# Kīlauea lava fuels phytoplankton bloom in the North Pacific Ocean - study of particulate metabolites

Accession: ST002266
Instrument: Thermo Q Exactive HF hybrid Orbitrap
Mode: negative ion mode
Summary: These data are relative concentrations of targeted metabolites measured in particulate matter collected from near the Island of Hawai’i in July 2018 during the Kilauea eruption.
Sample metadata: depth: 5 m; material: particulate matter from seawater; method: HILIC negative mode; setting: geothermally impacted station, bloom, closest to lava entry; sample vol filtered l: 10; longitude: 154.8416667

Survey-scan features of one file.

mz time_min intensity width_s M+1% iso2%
60.8705 2.12 4.1e5 6 - -
61.0012 2.14 5.5e5 7 - -
249.9769 2.15 6.8e5 66 - -
61.0168 2.15 4.0e5 8 - -
383.0966 2.17 5.9e5 6 19 -
106.0400 2.18 1.2e6 4 - -
199.0067 2.18 8.3e5 5 - -
60.9831 2.18 6.4e5 10 - -
228.1604 2.21 3.8e5 6 - -
180.0330 2.23 4.5e5 6 - -
91.0209 2.24 7.8e6 5 3 -
115.0754 2.24 2.8e6 5 5 -
74.9896 2.24 1.2e6 5 - -
92.0205 2.24 4.5e5 5 - -
237.1245 2.29 1.8e6 39 13 -
131.0704 2.29 5.2e5 4 - -
204.1239 2.31 1.5e6 5 - -
311.1870 2.31 5.8e5 5 - -
309.1712 2.31 5.2e5 4 - -
101.0597 2.32 5.6e5 9 - -
60.9831 2.35 6.1e5 6 - -
61.9871 2.39 3.3e6 29 - -
248.9734 2.42 2.9e7 68 - -
170.9962 2.45 4.8e5 276 - -
106.0399 2.56 6.2e5 7 - -
61.9871 2.57 3.2e6 11 - -
60.0080 2.65 2.0e6 21 4 -
80.9640 2.67 9.8e5 26 - -
210.0593 2.67 5.0e5 24 - -
60.8697 2.67 4.1e5 7 - -
60.9831 2.70 6.3e5 27 - -
61.0170 2.76 4.2e5 10 - -
106.0400 2.78 1.0e6 4 - -
61.9871 2.79 3.1e6 8 - -
61.1147 2.84 4.2e5 12 - -
60.9830 2.89 6.5e5 40 - -
124.9904 2.95 8.2e5 4 - -
560.8766 2.95 6.6e5 9 - -
337.9065 2.96 6.9e6 58 - -
346.8724 2.96 3.7e5 8 - -
61.9871 2.98 3.2e6 18 - -
106.0399 3.03 6.4e5 5 - -
124.9904 3.04 3.1e6 11 - -
96.9590 3.06 1.9e6 13 - -
426.8391 3.09 2.4e6 35 - -
123.9011 3.09 1.2e6 40 - -
519.7685 3.09 4.3e5 25 - -
130.9303 3.10 4.6e5 17 - -
196.8664 3.12 1.1e6 28 - -
517.7701 3.13 1.0e6 29 - -
374.7326 3.13 6.5e5 12 - -
203.8342 3.13 4.3e5 12 - -
132.8669 3.13 3.9e5 11 - -
294.7654 3.15 1.0e6 13 - -
392.6987 3.15 7.8e5 13 - -
470.6676 3.15 4.7e5 9 - -
61.1147 3.15 4.7e5 16 - -
60.8694 3.15 4.4e5 6 - -
107.9331 3.15 4.3e5 16 - -
383.7331 3.16 3.2e6 10 5 63
207.8651 3.16 3.2e6 10 3 -
381.7349 3.16 2.0e6 9 - -
303.7658 3.16 1.7e6 15 3 63
194.8682 3.16 1.3e6 26 - -
472.6657 3.16 1.3e6 9 - -
285.7998 3.16 1.2e6 14 - -
283.8017 3.16 9.6e5 14 - -
474.6639 3.16 9.5e5 9 - -
216.8302 3.16 9.1e5 28 - -
105.9349 3.16 9.0e5 17 - -
515.7721 3.16 7.9e5 26 - -
394.6965 3.16 7.7e5 14 - -
387.7294 3.16 7.2e5 9 - -
383.6985 3.16 6.0e5 13 - -
296.7634 3.16 5.8e5 13 - -
287.7980 3.16 5.8e5 13 - -
298.7965 3.16 5.7e5 10 - -
385.6964 3.16 5.3e5 11 - -
563.5969 3.16 4.6e5 8 - -
561.5987 3.16 4.2e5 9 - -
476.6622 3.16 4.2e5 10 - -
390.7008 3.16 4.1e5 13 - -
114.9352 3.18 4.1e7 12 2 45
203.8686 3.18 1.7e7 10 3 89
294.8001 3.18 8.1e6 10 5 46
292.8021 3.18 6.3e6 10 4 -
214.8325 3.18 2.1e6 29 - -
212.8345 3.18 1.8e6 30 - -
301.7678 3.18 9.6e5 18 - -
205.8322 3.18 5.3e5 13 - -
125.8991 3.18 4.9e5 37 - -
376.7308 3.18 4.1e5 12 - -
372.7345 3.18 4.1e5 13 - -
115.9323 3.18 3.7e5 9 - -
61.9871 3.20 3.1e6 7 - -
430.8354 3.20 4.9e5 35 - -
606.7033 3.20 4.0e5 15 - -
437.8029 3.26 4.1e5 35 - -
106.0399 3.30 1.1e6 4 - -
61.9871 3.32 2.9e6 4 - -
